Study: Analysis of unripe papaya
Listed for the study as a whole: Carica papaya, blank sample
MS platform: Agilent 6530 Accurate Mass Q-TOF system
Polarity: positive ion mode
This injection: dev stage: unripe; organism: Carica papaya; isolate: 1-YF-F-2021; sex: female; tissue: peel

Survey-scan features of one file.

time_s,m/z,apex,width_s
2482,549.078,1.3e3,4
2483,246.242,1.6e3,12
2484,326.378,2.3e3,4
2484,506.369,1.2e3,3
2484,694.140,2.1e3,20
2484,408.309,2.1e3,18
2484,158.963,1.5e3,3
2485,141.112,1.5e3,15
2488,408.309,2.3e3,20
2488,274.273,1.9e3,20
2489,218.209,1.3e3,3
2489,748.036,1.9e3,4
2490,424.283,1.3e3,3
2492,215.125,1.9e3,29
2492,285.336,1.7e3,3
2492,239.131,1.4e3,4
2492,396.331,1.9e3,40
2492,440.357,2.1e3,19
2492,669.620,1.7e3,24
2492,402.357,1.5e3,5
2492,444.392,1.2e3,2
2493,332.330,3.1e3,20
2493,424.279,1.5e3,2
2494,413.267,1.3e3,6
2495,314.284,1.8e3,3
2496,285.334,3.0e3,7
2496,616.461,1.3e3,32
2496,218.211,2.4e3,20
2496,440.356,1.8e3,5
2497,141.113,1.3e3,20
2498,158.964,1.6e3,20
2499,239.127,1.4e3,2
2500,427.377,1.8e3,14
2502,185.098,1.5e3,7
2502,115.086,1.2e3,15
2503,440.357,1.7e3,30
2504,352.304,1.4e3,4
2505,223.989,2.3e3,6
2507,694.141,2.4e3,20
2507,748.038,1.9e3,17
2507,246.241,1.3e3,1
2509,102.086,1.3e3,4
2509,239.130,1.4e3,3
2510,185.098,1.7e3,3
2510,228.195,1.3e3,16
2510,528.410,1.6e3,16
2511,218.211,1.6e3,17
2511,102.080,1.6e3,3
2512,424.283,1.4e3,11
2512,338.341,1.5e3,12
2512,572.436,1.5e3,34
2513,60.045,2.3e3,33
2513,158.964,1.3e3,11
2514,124.086,1.4e3,4
2514,185.102,1.5e3,3
2515,238.180,1.7e3,8
2515,239.129,1.7e3,16
2515,484.385,1.6e3,15
2515,163.131,1.3e3,10
2516,427.377,1.7e3,18
2516,924.015,2.3e3,16
2516,98.061,1.9e3,23
2516,215.126,1.5e3,9
2517,238.181,1.5e3,11
2517,114.091,1.5e3,17
2518,239.126,2.1e3,2
2519,185.094,1.9e3,2
2519,338.342,1.4e3,3
2519,163.075,1.9e3,10
2519,228.193,1.3e3,1
2519,408.308,1.8e3,20
2520,475.352,2.0e3,16
2521,185.096,1.9e3,11
2521,239.128,1.8e3,5
2522,383.330,2.1e3,16
2523,218.210,1.7e3,7
2523,141.113,1.2e3,5
2524,239.132,1.7e3,1
2524,338.342,1.5e3,4
2524,408.310,1.4e3,4
2525,694.141,2.0e3,20
2526,141.946,1.3e3,4
2526,102.085,1.3e3,15
2526,163.131,1.3e3,8
2527,238.178,1.3e3,2
2527,274.273,1.6e3,15
2528,239.129,2.2e3,9
2528,141.943,1.3e3,2
2529,748.037,1.7e3,20
2530,158.081,2.3e3,22
2531,138.973,1.8e3,4
2531,218.211,1.3e3,5
2531,114.091,1.3e3,30
2531,354.934,1.5e3,4
2532,748.038,1.5e3,18
2532,338.341,1.5e3,11
2533,427.375,1.4e3,3
2533,228.195,1.7e3,15
2533,185.096,2.5e3,10
2534,163.075,2.2e3,24
2534,246.242,1.3e3,5
2535,238.181,1.3e3,9
2535,224.986,1.4e3,3
2536,228.196,1.4e3,7
2536,239.128,2.2e3,27
2536,274.273,1.4e3,12
2538,163.132,1.4e3,4
2538,218.210,1.3e3,7
2540,185.098,1.7e3,2
2541,140.957,1.2e3,3
2543,694.140,1.9e3,20
2543,185.093,1.7e3,4
2543,218.211,1.3e3,9
2544,138.971,2.5e3,20
2544,185.098,1.4e3,2
2544,924.015,2.4e3,20
2545,183.963,2.4e3,22
2546,354.931,2.0e3,24
2546,163.131,1.2e3,2
2546,137.964,2.9e3,61
2547,228.195,1.4e3,5
2548,408.308,1.6e3,16
2548,274.275,1.5e3,7
2549,224.989,1.3e3,10
2549,748.036,1.2e3,2
2550,185.097,1.8e3,3
2551,138.971,1.7e3,2
2551,238.180,1.2e3,9
2552,354.928,1.4e3,3
2552,185.100,1.2e3,2
2553,140.962,2.1e3,3
2553,748.034,1.2e3,3
2553,924.015,2.4e3,5
2555,140.961,2.2e3,3
2556,274.273,1.5e3,10
2557,261.110,2.2e3,12
2558,70.993,1.2e3,1
2559,163.076,1.5e3,3
2559,163.131,1.2e3,10
2560,924.014,2.6e3,15
2562,163.075,1.4e3,14
2563,408.308,1.6e3,12
2563,239.131,1.2e3,2
2563,238.182,1.3e3,10
2564,185.092,1.4e3,1
2564,125.970,1.7e3,2
2565,113.950,1.9e3,8
2565,239.127,1.5e3,6
2565,115.958,1.2e3,2
2565,99.929,1.9e3,10
2565,694.141,1.7e3,20
2566,408.310,1.2e3,7
2566,102.958,1.3e3,8
2567,121.967,1.7e3,6
2569,218.211,1.4e3,9
2569,115.958,1.3e3,1
2570,127.966,1.4e3,8
2570,181.986,1.3e3,6
2571,291.890,1.3e3,2
2571,125.974,2.8e3,7
2571,110.008,2.0e3,18
2571,185.093,1.7e3,7
2572,115.954,1.7e3,5
2573,127.020,1.7e3,15
2573,111.944,2.7e3,24
2573,201.998,2.0e3,10
2574,127.962,1.3e3,6
2574,291.889,1.3e3,15
2574,115.954,1.4e3,1
2575,188.977,1.3e3,6
2575,694.142,1.6e3,6
2575,83.938,1.6e3,29
2575,102.954,1.4e3,2
2575,133.929,1.2e3,8
2576,158.079,1.3e3,12
2577,185.093,1.6e3,6
2578,84.955,2.5e3,10
2578,115.955,1.5e3,6
2579,102.956,1.4e3,20
2579,408.305,1.3e3,7
2579,88.933,1.3e3,3
2579,199.998,1.2e3,3
2580,59.058,1.5e3,19
2580,112.962,1.3e3,3
2580,87.934,2.8e3,16
2580,202.000,1.7e3,4
2581,157.977,2.7e3,32
2581,178.990,1.5e3,47
2581,239.128,1.3e3,9
2582,185.988,1.4e3,17
2582,77.003,1.3e3,5
2582,163.075,1.2e3,10
2582,96.971,2.5e3,35
2582,90.507,1.3e3,25
2582,99.932,2.7e3,2
2583,153.959,1.3e3,8
2584,111.982,1.9e3,6
2584,181.987,1.7e3,15
2585,115.953,1.5e3,5
2585,694.140,1.6e3,14
2586,111.984,1.8e3,2
2586,181.985,1.6e3,16
2588,87.931,2.4e3,8
2589,133.930,1.3e3,18
2589,163.075,1.3e3,6
2589,218.211,1.2e3,9
2590,199.999,1.9e3,5
2591,115.957,1.3e3,3
2591,98.012,1.3e3,9
2591,128.958,2.7e3,1
2591,201.999,1.3e3,3
2592,185.095,1.2e3,1
2592,408.309,1.4e3,9
2593,113.957,3.0e3,7
2593,99.930,3.1e3,14
2594,286.893,1.3e3,2
2595,98.010,1.3e3,2
2595,112.960,1.3e3,7
2595,121.139,3.0e3,20
2595,408.308,1.2e3,6
2596,84.953,1.4e3,2
2596,289.889,1.4e3,4
2596,924.014,3.0e3,20
2596,246.862,1.7e3,7
2599,114.976,1.5e3,8
2599,125.980,2.1e3,7
2599,59.058,1.3e3,9
2599,145.957,2.0e3,3
2600,128.958,2.1e3,11
2601,115.935,1.4e3,2
2602,123.967,1.2e3,4
2602,98.012,2.2e3,22
2604,142.961,1.9e3,5
2604,139.976,2.4e3,4
2605,125.977,1.6e3,2
2606,142.053,1.3e3,4
2606,133.928,1.3e3,18
2606,142.997,1.6e3,2
2607,186.979,1.7e3,10
2607,287.889,2.6e3,47
2608,694.141,1.4e3,20
2608,172.960,1.3e3,5
2609,139.971,2.1e3,2
2609,142.995,1.4e3,3
2609,142.961,2.2e3,3
2609,115.933,1.3e3,2
2611,100.955,2.3e3,2
2611,142.053,1.4e3,3
2611,125.975,1.6e3,5
2611,246.862,2.6e3,18
2611,112.957,1.5e3,3
2612,142.961,2.6e3,5
2612,408.307,1.3e3,14
2613,200.000,2.7e3,70
2613,139.972,2.5e3,2
2614,138.975,1.9e3,5
2614,145.953,1.4e3,2
2614,142.055,1.3e3,2
2614,139.976,1.8e3,3
2614,115.931,1.2e3,1
2615,146.980,1.8e3,97
2615,101.963,1.4e3,5
2615,100.931,1.3e3,3
2615,186.978,1.2e3,8
2615,142.052,1.4e3,2
2615,112.962,1.3e3,5
2616,59.058,1.3e3,4
2617,120.969,1.6e3,18
2617,98.011,1.7e3,8
2618,145.954,1.3e3,6
2618,115.932,1.2e3,7
2619,246.862,2.4e3,9
2619,114.981,2.0e3,33
2619,139.972,1.9e3,1
2620,142.961,2.2e3,5
2621,114.984,2.0e3,3
2622,96.965,1.5e3,2
2622,142.052,1.4e3,6
2622,142.995,1.3e3,2
2623,924.014,2.4e3,20
2623,408.307,1.5e3,7
2624,96.962,1.3e3,6
2624,139.971,2.2e3,8
2625,99.929,2.2e3,16
2625,163.132,1.4e3,28
2625,138.974,1.6e3,8
2625,112.958,1.3e3,1
2627,130.158,1.4e3,3
2627,98.012,2.1e3,8
2627,142.961,2.3e3,6
2627,97.934,1.7e3,2
2628,100.931,1.7e3,3
2628,172.961,1.4e3,2
2629,126.964,2.5e3,20
2629,100.947,1.7e3,3
2629,246.861,2.6e3,34
2630,112.960,1.4e3,4
2631,100.955,1.8e3,7
2632,142.052,1.5e3,11
2633,172.959,1.5e3,3
2634,128.954,2.2e3,23
2634,138.975,1.3e3,9
2635,115.932,1.3e3,5
2635,125.968,2.0e3,14
2635,694.140,1.5e3,20
2635,100.946,1.5e3,7
2636,100.952,1.6e3,2
2636,97.934,2.0e3,5
2636,112.960,1.4e3,7
2636,172.962,1.4e3,4
2636,133.927,1.3e3,5
2636,96.965,1.2e3,15
2637,154.968,2.5e3,28
2637,139.971,1.9e3,5
2637,114.982,1.8e3,8
2639,128.955,1.8e3,7
2639,142.053,1.4e3,3
2640,114.979,1.4e3,3
2640,178.990,1.6e3,10
2640,98.012,2.1e3,12
2641,123.966,1.5e3,48
2642,128.952,2.0e3,2
2642,157.999,1.9e3,8
2643,159.972,1.3e3,10
2643,146.981,1.3e3,2
2643,142.053,1.3e3,10
2644,139.967,2.3e3,6
2644,142.961,2.2e3,3
2644,175.976,1.3e3,16
2647,114.982,1.7e3,13
2647,126.965,2.1e3,35
2647,142.965,1.8e3,2
2647,138.972,1.2e3,14
2648,98.010,1.6e3,4
2648,184.985,1.5e3,18
2648,100.932,1.9e3,20
2649,100.948,1.3e3,1
2649,139.968,2.2e3,5
2650,172.959,1.6e3,1
2650,178.990,1.7e3,26
2651,142.965,2.1e3,2
2651,246.864,1.6e3,2
2651,96.962,1.4e3,14
2653,99.967,1.8e3,30
2653,175.976,1.2e3,9
2654,112.959,1.4e3,4
2654,97.932,1.4e3,3
2655,100.955,1.3e3,16
2655,120.969,1.7e3,49
2657,172.961,1.2e3,6
2658,142.961,2.1e3,12
2660,115.932,1.3e3,17
2662,159.971,1.3e3,9
2662,142.053,1.2e3,4
2662,142.962,2.1e3,4
2662,172.960,1.6e3,7
2664,287.887,2.6e3,12
2665,97.934,1.4e3,3
2665,115.931,1.4e3,4
2665,98.012,2.3e3,27
2665,139.968,2.1e3,21
2665,101.073,1.7e3,20
2667,96.963,1.4e3,16
2667,109.946,2.6e3,7
2668,112.957,1.4e3,6
2668,100.954,1.3e3,4
2668,100.931,1.4e3,4
2669,142.962,1.9e3,5
2670,694.139,1.3e3,20
2670,199.998,1.9e3,2
2671,125.969,1.6e3,1
2672,114.982,2.0e3,24
2674,100.931,1.4e3,4
2674,142.961,2.1e3,5
2675,96.963,1.3e3,2
2675,96.962,1.8e3,14
2675,97.935,1.4e3,5
2676,924.015,2.7e3,20
2678,139.966,1.7e3,2
2678,130.968,1.4e3,3
2678,100.933,1.3e3,2
2678,99.966,1.7e3,9
2679,97.933,1.5e3,7
2679,101.072,1.9e3,3
2680,98.012,1.8e3,6
2681,138.968,1.3e3,9
2681,114.982,1.6e3,8
2682,139.970,1.3e3,2
2682,112.959,1.3e3,11
2683,175.978,1.3e3,1
2683,178.989,1.3e3,4
2683,172.964,1.3e3,6
2684,112.956,1.2e3,2
2686,172.960,1.4e3,2
2686,175.975,1.6e3,30
2687,108.961,1.4e3,40
2687,142.962,1.9e3,11
2688,130.967,1.3e3,5
2689,114.979,1.4e3,1
2690,99.965,1.4e3,5
2692,246.863,1.8e3,3
2692,98.009,1.7e3,2
2692,287.889,1.3e3,7
2695,142.960,1.8e3,2
2695,97.934,1.7e3,7
2697,125.969,1.5e3,3
